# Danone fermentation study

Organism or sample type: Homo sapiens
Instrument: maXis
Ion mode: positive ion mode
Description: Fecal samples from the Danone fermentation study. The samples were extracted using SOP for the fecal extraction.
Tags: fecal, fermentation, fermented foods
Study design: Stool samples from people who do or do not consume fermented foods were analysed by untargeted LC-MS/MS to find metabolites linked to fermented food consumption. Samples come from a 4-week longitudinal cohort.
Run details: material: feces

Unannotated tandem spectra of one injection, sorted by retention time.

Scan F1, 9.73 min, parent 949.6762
	117.0923 / 43
	157.1219 / 29
	175.1304 / 38
	215.1470 / 16
	233.1754 / 27
	273.1882 / 19
	302.2073 / 18
	389.2685 / 18
	447.2886 / 26
	563.3791 / 18
	621.4274 / 19
	679.4608 / 23
	737.4966 / 19
	795.5348 / 19
	796.5540 / 18
	853.5903 / 18
	923.1393 / 17
	945.6474 / 100
	946.1457 / 62
	946.6424 / 68
	947.1566 / 28
	947.6458 / 17

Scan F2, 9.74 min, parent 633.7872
	87.0455 / 37
	97.0668 / 20
	115.0774 / 41
	117.0908 / 100
	137.1043 / 45
	157.1172 / 20
	166.1279 / 20
	175.1346 / 49
	186.1248 / 44
	195.8055 / 59
	215.1450 / 41
	233.1739 / 69
	279.1989 / 19
	291.2178 / 18
	337.1069 / 19
	359.2177 / 17
	409.2579 / 20
	447.2890 / 29
	505.3364 / 17
	621.4128 / 22
	630.5100 / 21
	631.3986 / 65

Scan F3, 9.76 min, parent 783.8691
	87.0434 / 13
	99.0827 / 4
	101.0944 / 4
	166.1304 / 5
	273.1888 / 4
	363.2588 / 4
	445.2340 / 5
	447.2993 / 4
	467.3139 / 9
	467.8362 / 4
	583.4028 / 5
	613.3414 / 4
	621.4211 / 5
	737.4946 / 4
	745.5636 / 4
	781.2052 / 16
	781.3077 / 5
	781.5463 / 10
	781.8890 / 30
	782.2253 / 23
	782.2784 / 4
	783.8707 / 100

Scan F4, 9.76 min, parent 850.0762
	99.0804 / 6
	115.0739 / 6
	190.9010 / 5
	206.1406 / 5
	235.1634 / 7
	273.1840 / 5
	337.1039 / 7
	370.2325 / 6
	513.2853 / 4
	678.5132 / 7
	698.4904 / 4
	702.4817 / 5
	747.5024 / 6
	793.2009 / 5
	805.5264 / 6
	826.5704 / 9
	827.0736 / 13
	827.5715 / 13
	847.0963 / 25
	847.5937 / 21
	848.0975 / 20
	850.0717 / 100

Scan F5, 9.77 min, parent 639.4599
	81.0307 / 38
	87.0434 / 36
	115.0736 / 36
	117.0903 / 93
	175.1328 / 42
	186.1221 / 39
	228.8143 / 54
	244.1663 / 43
	247.8234 / 39
	248.1635 / 58
	267.1763 / 68
	273.1882 / 51
	331.2094 / 52
	389.2536 / 40
	409.2656 / 43
	438.2945 / 79
	447.2935 / 100
	496.3324 / 72
	505.3378 / 65
	563.3727 / 51
	636.9359 / 39
	637.4313 / 51

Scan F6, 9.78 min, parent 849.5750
	87.0437 / 6
	99.0790 / 4
	175.1342 / 6
	177.1235 / 5
	367.2713 / 5
	447.2920 / 4
	493.7708 / 4
	677.4022 / 4
	677.5063 / 14
	678.5114 / 8
	679.5144 / 6
	805.5278 / 5
	824.5297 / 4
	827.0806 / 9
	845.5668 / 6
	845.6329 / 4
	845.9283 / 6
	846.5468 / 7
	847.1024 / 17
	847.2388 / 5
	847.6005 / 19
	849.5702 / 100

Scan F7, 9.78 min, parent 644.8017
	81.0297 / 57
	99.0800 / 36
	117.0909 / 67
	157.1054 / 36
	186.1232 / 46
	215.1449 / 44
	247.8277 / 49
	248.1640 / 55
	267.1743 / 97
	273.1867 / 37
	305.8745 / 58
	331.2138 / 43
	371.2397 / 51
	389.2520 / 74
	409.2637 / 63
	438.2897 / 71
	438.7884 / 40
	447.2928 / 82
	496.3328 / 46
	505.3372 / 57
	563.3728 / 63
	621.4200 / 100

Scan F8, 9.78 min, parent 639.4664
	99.0803 / 48
	115.0749 / 60
	117.0905 / 76
	157.1032 / 59
	157.1214 / 64
	175.1333 / 89
	186.1268 / 77
	215.1502 / 47
	247.8297 / 76
	267.1808 / 47
	305.8715 / 61
	389.2521 / 82
	409.2694 / 61
	438.2897 / 90
	447.2903 / 89
	467.3033 / 57
	467.8114 / 61
	496.3289 / 48
	505.3390 / 100
	554.3683 / 47
	621.4208 / 52
	637.1860 / 79

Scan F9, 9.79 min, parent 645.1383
	99.0808 / 100
	117.0914 / 97
	157.1221 / 46
	175.1342 / 47
	186.1244 / 58
	233.1742 / 68
	247.8294 / 62
	248.1640 / 58
	267.1779 / 84
	305.8699 / 67
	306.2074 / 38
	331.2163 / 43
	371.2400 / 47
	389.2543 / 69
	409.2744 / 50
	409.7632 / 37
	438.7917 / 47
	447.2904 / 71
	467.3098 / 43
	505.3293 / 65
	563.3746 / 85
	621.4194 / 75

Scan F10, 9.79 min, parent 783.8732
	87.0439 / 15
	117.0903 / 6
	175.1349 / 6
	325.2177 / 5
	331.2301 / 4
	447.3209 / 4
	467.3114 / 5
	545.3770 / 5
	719.4975 / 4
	738.5090 / 3
	762.5231 / 3
	776.1971 / 3
	776.5294 / 3
	776.8818 / 4
	780.5276 / 7
	781.2167 / 6
	781.4812 / 4
	781.5523 / 7
	781.8936 / 12
	782.0208 / 3
	782.2186 / 18
	783.8723 / 100

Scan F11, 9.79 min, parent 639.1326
	81.0306 / 71
	87.0431 / 50
	99.0802 / 54
	117.0902 / 60
	175.1306 / 51
	186.1228 / 67
	215.1428 / 56
	233.1763 / 46
	247.8282 / 100
	267.1733 / 51
	273.1837 / 46
	325.2001 / 47
	380.2486 / 47
	389.2512 / 71
	409.2674 / 80
	438.2877 / 55
	447.2900 / 44
	496.3321 / 61
	496.8312 / 44
	505.3340 / 95
	621.4200 / 47
	637.1891 / 68

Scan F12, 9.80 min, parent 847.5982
	139.0734 / 15
	157.1211 / 20
	206.1384 / 15
	371.2457 / 15
	397.2687 / 20
	677.5088 / 66
	678.5181 / 30
	679.5020 / 22
	679.5387 / 18
	681.5287 / 15
	798.5605 / 16
	805.5342 / 19
	826.5684 / 24
	827.0665 / 23
	843.2407 / 16
	843.5665 / 50
	844.0497 / 47
	844.5735 / 100
	845.0799 / 69
	845.5420 / 21
	845.6005 / 27
	847.5961 / 55

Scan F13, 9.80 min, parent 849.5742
	87.0425 / 7
	157.1318 / 4
	293.6999 / 3
	337.0998 / 5
	397.2624 / 3
	406.2932 / 3
	677.5127 / 4
	679.5261 / 15
	680.5286 / 7
	681.4802 / 3
	681.5377 / 4
	807.9952 / 4
	826.5725 / 8
	827.0739 / 3
	846.0737 / 3
	846.1088 / 4
	846.5129 / 3
	846.5803 / 10
	847.1067 / 22
	847.5999 / 25
	847.6739 / 8
	849.5755 / 100

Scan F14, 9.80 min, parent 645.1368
	81.0319 / 52
	87.0427 / 35
	99.0808 / 39
	101.0959 / 34
	117.0912 / 63
	175.1322 / 47
	186.1222 / 54
	247.8265 / 64
	267.1768 / 45
	273.1865 / 40
	286.8607 / 37
	305.8757 / 42
	325.2186 / 54
	380.2488 / 39
	389.2532 / 64
	409.2666 / 71
	438.2888 / 47
	447.2920 / 100
	467.3060 / 33
	505.3368 / 59
	563.3807 / 59
	621.4150 / 44

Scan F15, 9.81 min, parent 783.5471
	117.0899 / 6
	175.1339 / 4
	185.1316 / 3
	233.1793 / 4
	235.1580 / 4
	244.1708 / 4
	305.8758 / 3
	438.2871 / 5
	505.3356 / 5
	679.4606 / 5
	699.4813 / 3
	737.5059 / 8
	762.5059 / 4
	777.2092 / 4
	779.5447 / 3
	781.1891 / 3
	781.5381 / 14
	781.6046 / 3
	781.8812 / 19
	781.9384 / 4
	783.5408 / 100

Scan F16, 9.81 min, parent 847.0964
	87.0449 / 19
	99.0825 / 15
	115.0759 / 19
	337.1024 / 16
	397.2696 / 16
	677.5075 / 22
	679.5248 / 33
	680.5330 / 36
	798.0632 / 21
	820.5607 / 15
	826.5693 / 17
	827.0685 / 30
	842.5936 / 25
	842.9192 / 47
	843.2483 / 15
	843.5636 / 71
	844.0535 / 100
	844.5773 / 75
	845.0908 / 62
	845.5609 / 27
	845.5954 / 28
	847.0913 / 39

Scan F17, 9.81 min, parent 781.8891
	99.0828 / 31
	117.0903 / 84
	157.1221 / 36
	173.1517 / 32
	175.1329 / 57
	177.1209 / 36
	226.9542 / 34
	233.1737 / 35
	325.2342 / 36
	363.9088 / 32
	389.2524 / 44
	409.2779 / 39
	445.2775 / 59
	554.3757 / 34
	583.3981 / 41
	679.4612 / 69
	737.5082 / 46
	778.8511 / 31
	779.5241 / 100
	780.1862 / 47

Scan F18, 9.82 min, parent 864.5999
	203.1244 / 5
	216.9231 / 5
	319.2224 / 7
	353.2367 / 5
	407.2730 / 7
	496.8477 / 5
	523.4077 / 6
	841.5519 / 10
	860.1249 / 5
	860.2443 / 21
	860.5776 / 22
	860.9214 / 33
	861.1680 / 6
	861.2510 / 19
	861.4252 / 6
	861.5877 / 25
	861.6511 / 5
	862.1300 / 11
	862.2053 / 8
	862.2641 / 6
	862.4609 / 7
	864.5952 / 100

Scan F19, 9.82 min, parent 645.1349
	81.0301 / 54
	87.0442 / 38
	99.0810 / 50
	101.0954 / 42
	117.0904 / 87
	186.1249 / 64
	215.1423 / 51
	247.8292 / 71
	248.1647 / 48
	267.1748 / 71
	273.1835 / 55
	286.8596 / 42
	305.8693 / 79
	306.2101 / 40
	380.2488 / 71
	389.2491 / 44
	438.2852 / 66
	447.2950 / 100
	467.3085 / 67
	505.3330 / 67
	563.3779 / 80
	621.4229 / 84

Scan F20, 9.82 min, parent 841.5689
	87.0439 / 10
	99.0796 / 5
	186.1281 / 5
	337.1047 / 10
	351.2286 / 5
	467.2992 / 9
	467.8098 / 5
	554.3658 / 7
	554.8726 / 8
	583.3783 / 7
	612.4114 / 7
	661.4651 / 5
	677.5128 / 10
	679.4581 / 10
	757.5291 / 6
	783.5210 / 11
	783.8803 / 9
	784.2128 / 9
	838.6148 / 8
	839.6509 / 7
	839.9330 / 38
	841.5798 / 100

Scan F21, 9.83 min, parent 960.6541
	87.0438 / 2
	117.0895 / 1
	389.2548 / 1
	447.2957 / 2
	505.3320 / 1
	563.3838 / 1
	621.4171 / 2
	679.4576 / 2
	737.5090 / 2
	795.5378 / 1
	796.5424 / 1
	853.5848 / 2
	911.6388 / 1
	936.6325 / 1
	937.1368 / 2
	937.6360 / 1
	956.7167 / 1
	957.1593 / 7
	957.6603 / 6
	958.1838 / 18
	958.6887 / 18
	960.6624 / 100

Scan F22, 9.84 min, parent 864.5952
	157.1219 / 10
	200.0960 / 5
	208.9262 / 5
	216.9875 / 5
	255.2289 / 5
	316.8544 / 4
	365.1329 / 5
	429.2890 / 4
	526.3526 / 4
	756.4878 / 4
	786.0583 / 6
	817.5566 / 4
	842.5807 / 4
	860.2491 / 9
	860.5803 / 17
	860.9176 / 41
	861.2679 / 20
	861.5756 / 15
	861.8892 / 6
	862.1312 / 11
	862.6177 / 20
	864.5964 / 100

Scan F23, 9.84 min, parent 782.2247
	81.0304 / 18
	87.0452 / 39
	117.0913 / 25
	157.1252 / 19
	175.1364 / 37
	215.1478 / 24
	233.1723 / 24
	273.1845 / 36
	302.2061 / 22
	389.2469 / 19
	409.2682 / 40
	429.2885 / 24
	496.8304 / 31
	563.3712 / 20
	737.4963 / 39
	777.5435 / 18
	778.5386 / 20
	778.6065 / 22
	779.5117 / 48
	780.5196 / 22
	780.5610 / 21
	782.2163 / 100

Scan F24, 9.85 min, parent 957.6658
	87.0436 / 47
	117.0927 / 12
	175.1315 / 12
	203.1255 / 11
	313.1980 / 16
	447.2911 / 22
	505.3376 / 15
	563.3739 / 23
	621.4202 / 29
	679.4656 / 20
	737.5057 / 22
	795.5415 / 22
	796.5464 / 15
	853.5909 / 17
	854.5873 / 12
	911.6364 / 16
	912.6367 / 13
	936.6451 / 18
	937.1368 / 25
	937.6400 / 27
	955.1801 / 14
	957.6652 / 100

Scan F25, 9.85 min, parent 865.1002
	87.0366 / 4
	157.1259 / 6
	215.1415 / 5
	215.1620 / 4
	235.1632 / 5
	337.1018 / 7
	417.2400 / 4
	655.7871 / 4
	784.2087 / 4
	785.5027 / 4
	847.4954 / 4
	859.7148 / 4
	860.6011 / 6
	861.2639 / 12
	861.5947 / 15
	861.9401 / 8
	862.1220 / 8
	862.4991 / 4
	862.6140 / 20
	863.1193 / 10
	863.5799 / 12
	865.1033 / 100

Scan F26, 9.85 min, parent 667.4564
	81.0330 / 9
	87.0433 / 7
	101.0952 / 5
	117.0903 / 10
	157.1046 / 5
	175.1363 / 6
	229.1453 / 7
	247.1552 / 6
	273.1874 / 12
	322.2796 / 8
	337.1084 / 5
	366.3851 / 5
	590.3508 / 5
	648.4645 / 6
	648.7807 / 6
	663.4586 / 5
	664.4601 / 10
	665.1365 / 5
	665.4565 / 6
	665.5217 / 7
	665.5704 / 6
	667.4532 / 100

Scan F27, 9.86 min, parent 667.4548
	99.0825 / 6
	115.0763 / 11
	117.0914 / 14
	186.1289 / 5
	215.1464 / 5
	233.1763 / 5
	243.1559 / 6
	302.2072 / 5
	313.1974 / 7
	331.2141 / 5
	389.2512 / 6
	467.3100 / 8
	647.4213 / 5
	648.0914 / 6
	648.4468 / 6
	649.4445 / 5
	661.9188 / 6
	664.4741 / 5
	665.3578 / 5
	665.4721 / 5
	665.8132 / 7
	667.4581 / 100

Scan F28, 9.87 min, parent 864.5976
	87.0433 / 6
	157.1234 / 7
	259.2319 / 4
	262.1372 / 4
	293.6948 / 5
	365.1351 / 5
	699.5055 / 5
	817.5864 / 5
	860.1921 / 4
	860.2537 / 8
	860.4427 / 4
	860.5859 / 17
	860.8658 / 5
	860.9249 / 28
	861.2587 / 23
	861.5671 / 4
	861.9246 / 6
	862.1237 / 13
	862.2679 / 7
	862.6235 / 21
	862.9511 / 4
	864.6000 / 100

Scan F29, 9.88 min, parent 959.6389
	87.0438 / 7
	99.0799 / 4
	115.0739 / 3
	117.0903 / 4
	203.1246 / 3
	273.1729 / 4
	447.2926 / 3
	505.3324 / 3
	621.4232 / 3
	679.4623 / 3
	680.4562 / 3
	737.4989 / 4
	854.5837 / 3
	936.6407 / 11
	937.1423 / 8
	937.6456 / 8
	938.1473 / 4
	956.2242 / 3
	957.1699 / 20
	957.6702 / 19
	958.0985 / 2
	959.6401 / 100

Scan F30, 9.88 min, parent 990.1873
	87.0427 / 4
	117.0924 / 5
	215.1652 / 3
	311.2473 / 4
	313.1992 / 3
	337.1002 / 3
	365.1238 / 4
	445.2853 / 4
	621.4280 / 5
	795.5458 / 7
	841.9130 / 5
	959.6436 / 4
	960.6491 / 5
	961.6738 / 5
	986.1986 / 4
	986.6882 / 6
	987.2147 / 17
	987.7014 / 14
	988.2206 / 14
	988.5616 / 4
	988.6802 / 51
	990.1907 / 100

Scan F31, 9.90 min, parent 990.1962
	87.0480 / 3
	101.1028 / 3
	117.0894 / 5
	233.1731 / 3
	273.2064 / 3
	563.3789 / 3
	679.4758 / 3
	795.5383 / 3
	853.5677 / 3
	854.6060 / 3
	902.0977 / 3
	959.6396 / 4
	960.6577 / 5
	986.1691 / 5
	986.7010 / 10
	987.2052 / 21
	987.6049 / 3
	987.7126 / 15
	988.2150 / 8
	988.5439 / 3
	988.6799 / 42
	990.1873 / 100

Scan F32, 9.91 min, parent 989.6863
	87.0428 / 2
	117.0911 / 3
	175.1320 / 1
	337.1054 / 2
	338.1054 / 2
	389.2570 / 2
	561.3545 / 2
	622.4236 / 3
	679.4656 / 4
	737.4937 / 2
	806.3622 / 2
	853.5879 / 2
	959.6478 / 3
	960.1611 / 2
	960.6847 / 2
	961.1852 / 3
	986.1935 / 7
	986.6875 / 3
	986.7201 / 4
	987.2136 / 14
	987.7153 / 19
	989.6877 / 100

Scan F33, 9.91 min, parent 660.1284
	81.0315 / 15
	87.0429 / 17
	99.0801 / 30
	115.0762 / 18
	117.0909 / 31
	175.1310 / 18
	215.1450 / 21
	233.1720 / 17
	248.1653 / 16
	267.1782 / 29
	337.1061 / 22
	389.2496 / 15
	409.2563 / 17
	445.2744 / 27
	447.2855 / 23
	466.3038 / 20
	656.7596 / 20
	657.1125 / 15
	657.4463 / 76
	657.7821 / 100
	658.1085 / 48
	658.4463 / 28

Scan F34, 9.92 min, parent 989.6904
	81.0307 / 2
	87.0419 / 2
	117.0906 / 1
	175.1314 / 2
	369.7415 / 2
	505.3375 / 1
	563.3743 / 3
	621.4214 / 3
	679.4564 / 2
	680.4742 / 1
	737.5094 / 2
	795.5422 / 1
	853.5923 / 2
	903.1351 / 1
	959.6409 / 2
	985.7342 / 1
	986.1989 / 4
	986.7014 / 3
	987.2064 / 18
	987.6318 / 1
	987.7172 / 18
	989.6891 / 100

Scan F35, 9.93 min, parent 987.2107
	87.0433 / 37
	99.0814 / 15
	115.0760 / 20
	117.0940 / 13
	337.1033 / 23
	447.2943 / 17
	503.3114 / 14
	505.3355 / 13
	563.3799 / 19
	564.3823 / 21
	621.4225 / 21
	622.4309 / 13
	679.4713 / 17
	737.4961 / 21
	795.5502 / 15
	796.5430 / 21
	853.5959 / 22
	854.5931 / 20
	911.6366 / 15
	966.6575 / 14
	984.6948 / 16
	987.2175 / 100

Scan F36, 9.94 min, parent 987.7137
	87.0444 / 7
	117.0904 / 13
	233.1731 / 6
	313.2023 / 6
	331.2027 / 6
	447.3001 / 12
	621.4166 / 8
	678.4566 / 6
	679.4673 / 16
	680.4614 / 7
	737.4966 / 11
	795.5452 / 14
	853.5895 / 8
	854.5947 / 6
	965.6614 / 8
	966.1693 / 6
	979.2073 / 7
	984.7340 / 14
	985.2312 / 18
	985.7393 / 9
	986.2012 / 26
	987.7138 / 100

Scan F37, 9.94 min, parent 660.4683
	81.0303 / 52
	99.0797 / 24
	115.0750 / 26
	117.0892 / 56
	175.1310 / 21
	186.1248 / 28
	197.1152 / 22
	233.1778 / 34
	247.8323 / 49
	267.1824 / 32
	389.2496 / 29
	409.2643 / 44
	438.2864 / 63
	447.3030 / 31
	467.3069 / 28
	487.3358 / 24
	496.3242 / 26
	505.3408 / 40
	657.4390 / 78
	657.7790 / 100
	658.1141 / 77
	658.4354 / 45

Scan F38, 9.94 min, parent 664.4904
	99.0814 / 38
	117.0896 / 100
	175.1308 / 43
	186.1236 / 52
	215.1459 / 40
	233.1771 / 40
	244.1685 / 49
	247.8305 / 39
	267.1785 / 45
	305.8729 / 57
	371.2415 / 40
	389.2476 / 45
	409.2683 / 46
	409.7737 / 32
	438.2822 / 35
	438.7895 / 35
	447.2925 / 58
	467.3029 / 41
	467.8120 / 34
	505.3384 / 69
	563.3746 / 68
	621.4177 / 92

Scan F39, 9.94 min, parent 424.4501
	85.0941 / 55
	90.9743 / 91
	147.1227 / 46
	180.9915 / 69
	195.0649 / 37
	198.9568 / 40
	211.0824 / 52
	248.8608 / 42
	255.0662 / 46
	256.2631 / 49
	259.0742 / 49
	280.1277 / 37
	293.1158 / 35
	321.1394 / 37
	337.1059 / 100
	339.8347 / 55
	342.2646 / 38
	365.1027 / 48
	366.1335 / 92
	377.3240 / 49
	422.2048 / 74
	422.2357 / 37

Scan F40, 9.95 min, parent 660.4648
	81.0304 / 44
	87.0432 / 19
	99.0822 / 28
	117.0898 / 36
	175.1329 / 27
	186.1225 / 27
	233.1736 / 22
	247.8301 / 22
	267.1815 / 29
	273.1885 / 23
	302.2071 / 16
	380.2469 / 20
	389.2464 / 23
	409.2689 / 25
	438.2943 / 20
	447.2939 / 18
	621.4197 / 17
	622.4342 / 15
	657.4397 / 68
	657.7785 / 100
	658.1082 / 45
	658.4499 / 26

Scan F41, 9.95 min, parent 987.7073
	87.0446 / 10
	99.0799 / 18
	117.0900 / 27
	175.1365 / 9
	331.2128 / 9
	389.2449 / 9
	447.2930 / 17
	505.3322 / 20
	563.3717 / 17
	621.4135 / 23
	679.4556 / 20
	680.4658 / 9
	737.4991 / 23
	795.5535 / 11
	853.5911 / 18
	902.0989 / 11
	911.6233 / 15
	979.1891 / 9
	985.2243 / 10
	985.7170 / 9
	986.1948 / 20
	987.7202 / 100

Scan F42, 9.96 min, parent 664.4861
	81.0314 / 56
	87.0429 / 35
	99.0813 / 45
	115.0760 / 27
	117.0912 / 100
	175.1330 / 36
	186.1217 / 91
	233.1730 / 48
	247.8329 / 35
	273.1815 / 33
	305.8720 / 44
	331.2063 / 46
	344.9081 / 28
	389.2527 / 48
	409.2664 / 61
	438.2932 / 42
	447.2966 / 69
	448.3015 / 29
	467.3098 / 56
	505.3369 / 54
	563.3773 / 37
	621.4216 / 43

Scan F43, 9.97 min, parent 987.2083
	87.0423 / 7
	115.0745 / 6
	175.1337 / 6
	389.2523 / 10
	390.2520 / 9
	447.2912 / 9
	505.3327 / 9
	563.3722 / 9
	621.4156 / 14
	677.4388 / 6
	679.4554 / 14
	737.5031 / 14
	738.5010 / 8
	795.5375 / 13
	853.6031 / 11
	911.6284 / 10
	966.1525 / 6
	966.6581 / 7
	983.6671 / 7
	984.7432 / 8
	985.2285 / 8
	987.2070 / 100

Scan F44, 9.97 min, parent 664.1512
	81.0302 / 57
	87.0440 / 58
	117.0912 / 100
	175.1326 / 56
	186.1220 / 68
	215.1437 / 55
	233.1764 / 37
	248.1660 / 40
	267.1764 / 53
	286.8560 / 40
	305.8719 / 48
	325.2217 / 61
	331.2223 / 47
	380.2437 / 48
	389.2499 / 67
	409.7694 / 39
	438.7887 / 37
	447.2954 / 96
	496.3236 / 61
	505.3377 / 77
	525.3417 / 38
	563.3754 / 52

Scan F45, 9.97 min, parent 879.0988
	101.0915 / 4
	115.0737 / 6
	157.1264 / 5
	158.1230 / 5
	177.1198 / 4
	206.1372 / 5
	301.2264 / 4
	337.1141 / 11
	344.9215 / 4
	401.4838 / 4
	668.1250 / 4
	788.1685 / 4
	855.5898 / 15
	856.0979 / 6
	856.5868 / 4
	857.1082 / 4
	871.1649 / 5
	876.0576 / 6
	876.1197 / 25
	876.6219 / 18
	877.1276 / 28
	879.0963 / 100

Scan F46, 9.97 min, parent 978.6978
	87.0425 / 24
	99.0799 / 20
	117.0900 / 30
	175.1346 / 17
	186.1213 / 14
	233.1719 / 27
	244.1634 / 19
	291.2174 / 14
	302.2067 / 14
	331.2278 / 23
	447.2967 / 15
	505.3340 / 14
	621.4183 / 16
	679.4540 / 14
	737.5167 / 19
	795.5455 / 17
	911.6200 / 20
	969.6815 / 14
	974.6597 / 96
	975.1649 / 100
	975.6718 / 66
	976.1681 / 22

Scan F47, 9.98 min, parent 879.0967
	99.0774 / 5
	215.1635 / 3
	293.2068 / 3
	337.1048 / 4
	338.1067 / 4
	363.9221 / 3
	565.3987 / 4
	583.9032 / 5
	822.8911 / 5
	843.5588 / 4
	855.5918 / 10
	856.0898 / 9
	856.6008 / 4
	874.0965 / 3
	875.1024 / 4
	875.5890 / 6
	875.6651 / 3
	875.9221 / 3
	876.1217 / 25
	876.6167 / 25
	877.1036 / 12
	879.0929 / 100

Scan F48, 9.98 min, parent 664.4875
	81.0292 / 47
	87.0432 / 58
	117.0896 / 100
	175.1335 / 54
	215.1470 / 46
	244.1674 / 44
	247.8285 / 88
	248.1628 / 60
	267.1746 / 39
	305.8724 / 66
	306.2090 / 46
	325.2157 / 43
	331.2216 / 38
	389.2510 / 96
	409.2689 / 50
	438.2881 / 40
	447.2919 / 79
	467.3106 / 36
	496.8339 / 42
	505.3325 / 66
	563.3753 / 73
	621.4180 / 81

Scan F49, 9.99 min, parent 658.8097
	81.0300 / 49
	87.0419 / 70
	99.0809 / 53
	108.0854 / 41
	117.0896 / 75
	175.1307 / 53
	186.1240 / 82
	215.1421 / 39
	233.1763 / 55
	234.1784 / 39
	244.1672 / 44
	247.8315 / 70
	267.1794 / 41
	389.2549 / 52
	409.2658 / 50
	409.7769 / 54
	438.2896 / 55
	447.2914 / 100
	467.3059 / 39
	467.8122 / 40
	563.3786 / 38
	621.4183 / 44

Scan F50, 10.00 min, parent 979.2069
	87.0440 / 83
	101.0960 / 37
	115.0745 / 30
	117.0905 / 100
	175.1347 / 54
	233.1736 / 31
	244.1652 / 47
	273.1849 / 43
	331.2339 / 62
	360.2500 / 32
	447.2929 / 33
	505.3297 / 28
	563.3801 / 32
	621.4196 / 57
	679.4605 / 54
	737.5048 / 42
	795.5403 / 35
	853.5891 / 35
	911.6277 / 49
	975.1626 / 73
	975.6707 / 73
	976.1773 / 39

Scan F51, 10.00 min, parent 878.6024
	81.0726 / 3
	197.1237 / 4
	338.1044 / 4
	597.4432 / 3
	624.9318 / 4
	667.4805 / 4
	667.7839 / 4
	668.4708 / 3
	855.6069 / 12
	856.0914 / 6
	856.6040 / 4
	857.5643 / 4
	873.5041 / 3
	874.0736 / 4
	874.1177 / 7
	874.6103 / 8
	875.1138 / 4
	875.6902 / 6
	876.1218 / 25
	876.5292 / 4
	876.6214 / 20
	878.5988 / 100

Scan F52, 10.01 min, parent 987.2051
	87.0437 / 28
	99.0788 / 9
	117.0896 / 9
	175.1318 / 10
	389.2501 / 8
	447.2921 / 12
	563.3750 / 14
	621.4178 / 19
	679.4677 / 17
	680.4727 / 8
	737.4947 / 15
	795.5414 / 21
	796.5474 / 8
	853.5881 / 10
	911.6281 / 15
	965.6505 / 16
	966.1599 / 12
	966.6647 / 12
	984.2109 / 9
	984.7186 / 7
	985.2300 / 15
	987.2059 / 100

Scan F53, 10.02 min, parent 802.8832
	87.0421 / 25
	203.1308 / 14
	233.1805 / 13
	255.1614 / 14
	298.9747 / 14
	316.2059 / 20
	337.0999 / 12
	667.4710 / 14
	667.7778 / 18
	668.1353 / 17
	746.1938 / 12
	751.6515 / 13
	760.5568 / 14
	784.2222 / 14
	799.5198 / 16
	799.5737 / 24
	799.6534 / 17
	799.9109 / 26
	800.5516 / 78
	800.8900 / 80
	801.2338 / 59
	802.8783 / 100

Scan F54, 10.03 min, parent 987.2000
	87.0432 / 40
	99.0798 / 13
	117.0896 / 19
	313.2032 / 14
	447.2897 / 17
	505.3323 / 14
	563.3739 / 20
	621.4068 / 16
	679.4611 / 35
	737.5126 / 28
	738.5032 / 15
	795.5391 / 18
	853.5943 / 28
	911.6309 / 20
	965.6600 / 24
	966.1601 / 15
	966.6603 / 12
	969.6660 / 15
	979.7151 / 12
	983.7240 / 11
	984.7343 / 14
	987.2094 / 100

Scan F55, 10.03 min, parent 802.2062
	81.0322 / 10
	87.0430 / 15
	115.0774 / 9
	117.0949 / 6
	175.1281 / 10
	200.1253 / 6
	203.1270 / 8
	257.1610 / 7
	316.1976 / 6
	325.2259 / 6
	337.1048 / 7
	359.2027 / 6
	365.1422 / 12
	369.2337 / 7
	667.7863 / 9
	749.1298 / 7
	792.0547 / 8
	799.5511 / 8
	799.9188 / 7
	800.2483 / 10
	800.5535 / 32
	802.2049 / 100

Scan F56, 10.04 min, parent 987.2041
	81.0309 / 12
	87.0428 / 38
	117.0906 / 13
	389.2524 / 13
	447.2954 / 13
	505.3304 / 16
	563.3751 / 22
	621.4206 / 28
	679.4613 / 22
	737.4989 / 18
	738.4941 / 17
	795.5470 / 26
	853.5904 / 19
	854.5821 / 20
	911.6279 / 19
	965.6577 / 13
	966.1495 / 15
	966.6562 / 12
	984.2086 / 11
	984.7360 / 14
	985.2288 / 11
	987.2004 / 100

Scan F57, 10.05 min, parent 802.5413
	81.0292 / 6
	87.0415 / 16
	117.0919 / 7
	200.1242 / 8
	202.9055 / 6
	229.1362 / 6
	337.1077 / 7
	438.7976 / 5
	638.0004 / 5
	655.4528 / 5
	665.6258 / 5
	667.8149 / 6
	783.5334 / 11
	784.8779 / 6
	786.8748 / 5
	799.2218 / 6
	799.5245 / 7
	799.5734 / 5
	800.2347 / 6
	800.5581 / 32
	800.8865 / 29
	802.5344 / 100

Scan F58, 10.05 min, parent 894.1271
	81.0297 / 8
	87.0459 / 8
	99.0788 / 7
	291.2240 / 7
	337.1011 / 8
	534.3339 / 7
	539.2390 / 15
	540.2410 / 8
	557.3672 / 8
	678.4650 / 8
	752.9269 / 9
	789.7906 / 8
	814.5370 / 10
	841.5990 / 10
	841.9115 / 11
	842.2523 / 11
	863.0117 / 7
	882.5922 / 7
	890.1746 / 7
	891.1334 / 18
	891.6454 / 21
	894.1187 / 100

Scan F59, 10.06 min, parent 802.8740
	87.0430 / 26
	117.0918 / 14
	200.1247 / 8
	229.1499 / 11
	258.1672 / 9
	337.1040 / 15
	510.2692 / 8
	531.3265 / 7
	667.8016 / 16
	744.8207 / 10
	765.4860 / 10
	783.5604 / 11
	783.8693 / 8
	784.2180 / 7
	799.5428 / 8
	799.9645 / 10
	800.5584 / 48
	800.6201 / 8
	800.8945 / 35
	801.2218 / 33
	801.2924 / 23
	802.8771 / 100

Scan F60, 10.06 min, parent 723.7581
	135.0882 / 9
	166.1279 / 8
	233.1741 / 13
	264.1852 / 12
	283.0233 / 10
	302.1992 / 8
	525.6439 / 9
	663.4614 / 10
	667.4579 / 86
	667.7873 / 100
	668.1332 / 74
	668.4561 / 26
	685.4365 / 28
	686.4412 / 29
	704.4841 / 11
	720.6177 / 35
	720.8031 / 13
	720.9713 / 17
	721.4030 / 8
	721.5027 / 15
	721.5380 / 15
	721.6353 / 14

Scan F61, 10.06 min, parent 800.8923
	87.0425 / 40
	99.0799 / 18
	200.1172 / 14
	226.9594 / 13
	258.1646 / 13
	337.0981 / 10
	399.2381 / 14
	418.2891 / 9
	616.9494 / 9
	667.7771 / 10
	690.7502 / 9
	737.1558 / 9
	767.2834 / 10
	787.5276 / 16
	796.8152 / 18
	797.5651 / 13
	797.6229 / 25
	798.6069 / 11
	798.8964 / 19
	799.2454 / 20
	800.8896 / 100

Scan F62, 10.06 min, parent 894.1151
	87.0443 / 14
	117.0899 / 9
	157.0902 / 7
	216.0713 / 7
	287.1770 / 7
	365.1512 / 8
	539.2422 / 14
	608.4285 / 7
	814.5047 / 6
	815.0358 / 8
	815.5630 / 7
	835.9373 / 7
	841.9323 / 12
	842.2578 / 9
	843.5831 / 7
	854.3254 / 7
	886.2768 / 11
	889.9311 / 8
	891.0538 / 7
	891.1393 / 12
	891.6447 / 21
	894.1179 / 100

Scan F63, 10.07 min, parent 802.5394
	87.0446 / 44
	99.0818 / 11
	108.0886 / 6
	145.0888 / 6
	200.1194 / 10
	229.1469 / 9
	337.1086 / 10
	354.2263 / 7
	365.1466 / 6
	563.3765 / 6
	591.3713 / 6
	667.7856 / 11
	668.1292 / 6
	668.4534 / 6
	798.8909 / 7
	799.2441 / 8
	799.5656 / 18
	799.6211 / 6
	800.5449 / 25
	800.6215 / 7
	800.8806 / 45
	802.5411 / 100
